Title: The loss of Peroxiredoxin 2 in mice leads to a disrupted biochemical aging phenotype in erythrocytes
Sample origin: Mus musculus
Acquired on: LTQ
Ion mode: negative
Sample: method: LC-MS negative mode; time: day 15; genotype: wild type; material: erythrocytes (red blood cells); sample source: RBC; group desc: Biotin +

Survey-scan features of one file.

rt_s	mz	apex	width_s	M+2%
295	478.7	4.5e3	3	-
295	126.2	3.3e3	2	-
295	370.5	3.2e3	6	-
295	286.3	2.8e3	4	-
295	449.6	2.8e3	4	-
295	407.8	2.4e3	4	-
295	110.3	2.2e3	3	-
295	664.5	2.1e3	2	-
295	564.6	2.0e3	3	-
295	724.5	1.9e3	4	-
295	679.0	1.8e3	2	-
295	847.4	1.7e3	5	-
295	615.8	1.7e3	4	-
295	371.5	1.5e3	3	-
295	416.7	1.5e3	6	-
295	373.6	1.5e3	2	-
295	412.4	1.3e3	3	-
295	413.2	1.3e3	4	-
295	359.1	1.3e3	4	-
295	361.4	1.2e3	3	-
295	689.5	1.1e3	3	-
295	639.4	1.1e3	4	-
296	235.4	1.1e4	2	-
296	685.3	9.8e3	2	-
296	287.6	5.3e3	3	-
296	216.4	5.0e3	4	-
296	207.1	4.8e3	2	-
296	270.3	4.0e3	3	-
296	466.2	3.6e3	2	-
296	710.3	3.4e3	2	-
296	274.2	3.3e3	3	-
296	556.1	3.2e3	2	-
296	429.9	3.2e3	3	-
296	502.6	3.0e3	3	-
296	500.6	2.8e3	3	-
296	221.1	2.7e3	2	-
296	506.9	2.6e3	2	-
296	544.2	2.6e3	3	-
296	675.1	2.5e3	3	-
296	301.9	2.3e3	2	-
